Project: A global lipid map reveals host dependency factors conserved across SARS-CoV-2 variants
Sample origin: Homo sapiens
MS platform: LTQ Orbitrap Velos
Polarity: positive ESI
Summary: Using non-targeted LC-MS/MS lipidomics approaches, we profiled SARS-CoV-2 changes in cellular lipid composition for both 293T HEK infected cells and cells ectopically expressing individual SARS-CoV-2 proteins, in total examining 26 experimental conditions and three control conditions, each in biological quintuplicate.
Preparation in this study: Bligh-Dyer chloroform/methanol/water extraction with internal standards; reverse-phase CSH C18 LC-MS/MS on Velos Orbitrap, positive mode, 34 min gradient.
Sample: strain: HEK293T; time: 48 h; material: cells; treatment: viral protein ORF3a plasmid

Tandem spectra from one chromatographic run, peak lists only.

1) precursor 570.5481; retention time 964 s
Major at m/z 225.1959 254.2945 272.3211.
Minor at m/z 121.1400 123.1236 135.0674 149.1544 151.1946 158.1631 163.1648 207.2325 328.3338 496.5844 514.6896 553.5716.

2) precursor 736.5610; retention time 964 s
Major at m/z 595.4695.
Minor at m/z 678.6144 718.5191 719.5588.

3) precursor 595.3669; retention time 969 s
Major at m/z 134.0720 155.0115 159.0211 309.1491 310.0321 311.2700 457.2505 462.5298 481.7004 491.3546 536.7750 576.6011 577.6145.
Minor at m/z 184.1003 267.3201 338.4006 463.1761 464.9181 469.4702 533.7786 549.7035 559.2853.

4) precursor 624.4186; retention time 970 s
Major at m/z 537.3581 605.6835.
Minor at m/z 293.3033 294.2651 319.9184 358.4299 408.4580 499.5997 536.4752 606.5820 607.5013.

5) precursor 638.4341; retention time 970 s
Major at m/z 102.1279 146.9820 514.4605.
Minor at m/z 474.4672.

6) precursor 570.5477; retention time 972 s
Major at m/z 225.1879 272.2929.
Minor at m/z 123.0477 135.0701 254.2627 328.3206 496.5285.

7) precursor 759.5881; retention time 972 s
Major at m/z 572.6631 574.6630 697.5103 700.6448 701.5770.
Minor at m/z 239.2047 340.3507 503.1824 504.2073 570.6143 573.5230 576.6985 617.4695 618.7449 638.9462 698.6564 699.5751 702.5137 716.6355 718.4658 741.6508 742.6348.

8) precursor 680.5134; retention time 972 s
Major at m/z 184.0736 185.0772.
Minor at m/z 186.0780.

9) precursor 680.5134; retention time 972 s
Major at m/z 184.0423 185.0514.
Minor at m/z 186.0510 662.4557 663.5380.

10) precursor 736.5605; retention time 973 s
Major at m/z 184.0638 595.5624 718.5969.
Minor at m/z 551.2692 563.5397 593.4991 676.5854 678.6394 719.6364.

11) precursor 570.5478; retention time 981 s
Major at m/z 225.1956 272.3186.
Minor at m/z 121.0564 123.1353 135.1292 137.1087 172.1122 207.1172 254.3133 496.5771.

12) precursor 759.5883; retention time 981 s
Major at m/z 195.1497 282.1373 335.3520 395.4587 459.3624 461.4349 477.5143 504.1758 547.4758 572.8401 574.6025 577.0613 618.6387 672.4956 700.5270 742.8469.
Minor at m/z 281.1276 341.2870 495.3145 711.2695 724.3545 742.1149.

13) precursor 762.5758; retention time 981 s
Major at m/z 184.0735 195.0026.
Minor at m/z 114.1509 186.1595 198.8853 211.2206 244.0721 253.2512 255.2404 259.0828 270.9162 348.2483 359.7656 419.2565 455.2648 455.4917 565.6874 568.5435 569.0111 719.2999.

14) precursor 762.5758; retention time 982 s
Major at m/z 184.0227 577.6163 704.5660.
Minor at m/z 443.3732 519.9669 550.4813 563.4703 568.5452 571.5081 575.8359 577.0152 590.5438 621.4670 702.8581 726.5707 744.6439.

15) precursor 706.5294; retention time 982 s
Major at m/z 184.0737 185.0773.
Minor at m/z 186.0781.

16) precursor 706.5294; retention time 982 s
Major at m/z 184.0157 185.0237.
Minor at m/z 186.0122.

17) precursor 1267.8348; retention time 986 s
Major at m/z 899.7582 930.5479 1023.7701 1041.3002 1135.6226 1178.7058 1191.8738 1210.6877 1211.6902 1234.2524 1267.8403.
Minor at m/z 578.5195 667.2897 817.5389 901.6317 918.5089 955.2092 1035.8271 1107.8560 1134.9805 1184.4060 1208.4729.

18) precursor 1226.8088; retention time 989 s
Major at m/z 637.1734 693.3708 731.4556 873.4008 899.6624 1191.8872 1207.8309.
Minor at m/z 471.2159 527.4201 581.2693 619.4645 675.3666 692.5123 749.3631 817.3337 872.4653 912.7567 913.7471 929.3902 1023.7740 1163.9874 1208.8306.

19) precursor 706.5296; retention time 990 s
Major at m/z 184.0396 185.0427.
Minor at m/z 186.0465.

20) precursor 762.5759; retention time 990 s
Major at m/z 184.0737.
Minor at m/z 95.0858 190.1643 258.8741 334.2854 337.2748 579.4906 621.4941 749.1819.

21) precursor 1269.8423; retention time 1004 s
Major at m/z 601.0121 876.6925 929.8409 985.3396 986.5616 1041.5806 1042.8911 1044.0188 1099.2841 1154.7090 1155.4515 1210.5856 1226.8445.
Minor at m/z 781.5574 972.7363 992.5873 1048.9365 1125.5500 1212.9764 1223.9061 1225.9631 1251.8724.

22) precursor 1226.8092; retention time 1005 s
Major at m/z 1041.6659 1097.5129 1152.9543 1153.7433.
Minor at m/z 931.7759 985.5840 1041.0088 1151.9298.

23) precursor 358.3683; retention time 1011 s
Major at m/z 358.3720.
Minor at m/z 87.0876 98.0940 106.1050 115.1263 115.9128 128.1704 191.2050 262.2917 272.2871 279.0493 282.1917 283.0305 300.1138 322.2237 341.4123 348.9736.

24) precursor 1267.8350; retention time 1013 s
Major at m/z 673.3571 726.8959 752.5982 763.5728 843.7170 849.5153 901.7678 931.6974 985.2859 1039.6831 1040.8583 1096.2533 1209.8220 1248.9004.
Minor at m/z 1235.7997.

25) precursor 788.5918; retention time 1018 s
Major at m/z 183.9965 603.6251 647.6083 729.6938 730.6191.
Minor at m/z 462.4266 547.5400 577.5290 589.5300 602.9650 610.7538 611.4387 625.5543 664.5367 706.4377 728.4048 744.6465 769.6498 770.8897 771.7130.

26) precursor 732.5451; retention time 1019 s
Major at m/z 184.0469 185.0474.
Minor at m/z 186.0276.

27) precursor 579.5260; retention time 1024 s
Major at m/z 239.2195 240.2478 248.2411 265.2619 266.2714 267.2545.
Minor at m/z 123.0868 135.0497 136.0600 137.1420 149.0671 150.0562 151.1861 153.1332 237.1957 241.2501 247.2374 249.2963 321.3401 322.3840 504.5685 505.5907.

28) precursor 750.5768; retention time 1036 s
Major at m/z 609.6125 691.4235 692.5904.
Minor at m/z 184.1582 498.4161 535.5497 565.5715 567.5156 732.6063.

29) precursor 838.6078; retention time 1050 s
Major at m/z 653.5881.
Minor at m/z 651.5579 652.5683 780.6315.

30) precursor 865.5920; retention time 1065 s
Major at m/z 680.6465.
Minor at m/z 345.0925 351.4156 599.5054 679.6615 715.0820 764.5025 775.8255 778.4648 780.6646 783.9796 789.4548 805.7043 807.6650.

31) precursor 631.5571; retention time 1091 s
Major at m/z 163.1875 189.1365 267.2425 271.2474 272.2252 289.2551 290.2934 341.3350 342.3825 345.2771 346.3006 556.4844.
Minor at m/z 145.0568 161.0974 164.1688 173.1197 187.1809 203.1284 268.2690 328.3673 347.3116 574.4577.

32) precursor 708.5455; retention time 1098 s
Major at m/z 184.0735 185.0771.
Minor at m/z 186.0779.

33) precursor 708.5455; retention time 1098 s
Major at m/z 184.0553 185.0598.
Minor at m/z 186.0480.

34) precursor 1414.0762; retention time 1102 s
Major at m/z 706.6277 707.6212 708.6146.
Minor at m/z 720.6310 721.6304 722.6213 890.7045 891.7755 1355.2152.

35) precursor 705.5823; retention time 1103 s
Major at m/z 184.0737 185.0772.
Minor at m/z 186.0783.

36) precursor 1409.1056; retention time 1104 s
Major at m/z 703.5158 706.5004 889.5112.
Minor at m/z 720.5328.

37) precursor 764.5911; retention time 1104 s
Major at m/z 184.0108 623.6802 706.6453 746.6544.
Minor at m/z 578.6554 579.7044.

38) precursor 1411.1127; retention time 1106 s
Major at m/z 703.6848 704.7170 705.7011 706.6640 707.7058 708.7089 889.7864 890.7163 891.7084.
Minor at m/z 721.7220 722.6316 888.6602.

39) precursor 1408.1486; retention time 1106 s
Major at m/z 703.6393 704.6477 705.6606 886.8168 887.7302 888.7931.
Minor at m/z 717.6720 718.5717 885.6001.

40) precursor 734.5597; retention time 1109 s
Major at m/z 184.0828 185.0479.
Minor at m/z 186.0562.

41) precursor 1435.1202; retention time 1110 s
Major at m/z 703.6384 704.6167 732.6011 733.5963 915.6539 916.6589.
Minor at m/z 746.6019 747.6147 914.3492.

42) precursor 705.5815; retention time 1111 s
Major at m/z 184.0737 185.0773.
Minor at m/z 186.0782.

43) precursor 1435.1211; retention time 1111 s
Major at m/z 703.5728 732.5637 915.7097.
Minor at m/z 746.6296 914.9053.

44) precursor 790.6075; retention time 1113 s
Major at m/z 184.0446 605.6369 649.5311 732.6060.
Minor at m/z 524.3054 591.5927 603.6430 604.7053 610.7321 731.6081.

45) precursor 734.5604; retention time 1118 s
Major at m/z 184.0831 185.1083.
Minor at m/z 186.1160.

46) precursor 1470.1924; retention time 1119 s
Major at m/z 732.5925 738.7365 915.5984.
Minor at m/z 737.8624 746.6669.

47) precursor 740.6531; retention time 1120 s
Major at m/z 184.0173 185.0414.
Minor at m/z 186.0596 599.5560 722.7529.

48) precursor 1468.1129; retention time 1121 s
Major at m/z 184.0736 185.0770.
Minor at m/z 186.0781.

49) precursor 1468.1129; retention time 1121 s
Major at m/z 732.5564 733.5978 734.6078 735.5735 736.6119.
Minor at m/z 747.5974 748.6403 749.6719 917.6809 918.6471 1409.1952.

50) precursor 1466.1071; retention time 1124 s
Major at m/z 732.5619 733.5660 734.5598.
Minor at m/z 746.5673 747.6819 748.6827 916.6536 1406.9360.

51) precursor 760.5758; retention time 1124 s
Major at m/z 184.0735 185.0771 701.5561.
Minor at m/z 186.0779 577.5637.

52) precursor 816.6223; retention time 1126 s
Major at m/z 631.7578 758.6853.
Minor at m/z 630.7025 675.6282 757.9562.

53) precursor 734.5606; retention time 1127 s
Major at m/z 184.0282 185.0466.
Minor at m/z 186.0421 482.3766.

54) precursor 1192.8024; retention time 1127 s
Major at m/z 841.6469 897.6464 899.6147 989.7196 1007.3682 1045.7319 1062.1124 1063.5596 1101.8333 1118.9098 1119.7189 1157.8176.
Minor at m/z 259.1395 745.2658 783.2572 801.5666 839.1360 843.7094 895.6229 951.7243 1117.7836 1135.9515.

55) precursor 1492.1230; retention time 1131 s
Major at m/z 732.5498 733.5759 734.5590 758.5620 759.5870 760.5890.
Minor at m/z 746.5496 747.6205 748.5216 772.5216 773.5804 774.7156 916.6238 917.6713 942.6941 943.5590 1432.9751.

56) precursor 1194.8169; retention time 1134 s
Major at m/z 563.2989 619.3657 675.4225 729.2259 731.4746 784.4279 785.3757 840.8578 897.0686.
Minor at m/z 727.8311 786.1460 787.5075 841.9621 843.5197 895.2614 899.6761 953.5148.

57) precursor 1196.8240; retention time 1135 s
Major at m/z 219.1746 220.1779 563.2285 564.2318 565.2354 619.2916 620.2939 621.2984 675.3532 676.3570 677.3601 731.4191 732.4197 733.4227 788.4806 789.4844 845.5494 900.6082 901.6089.
Minor at m/z 415.1740 730.2950 844.5422.

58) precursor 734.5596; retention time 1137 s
Major at m/z 184.0658 185.0720.
Minor at m/z 186.0635.

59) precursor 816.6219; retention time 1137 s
Major at m/z 631.6027 758.6143.
Minor at m/z 629.5825 675.5815 756.8329 757.7390.

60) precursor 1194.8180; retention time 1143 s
Major at m/z 563.2100 619.3149 675.3629 729.2784 731.3936 784.9666 840.4794 841.3140 897.2610.
Minor at m/z 727.6384 728.6565 786.0828 787.4106 839.4468 843.6238 895.6792 896.3262 899.5135 953.2776.
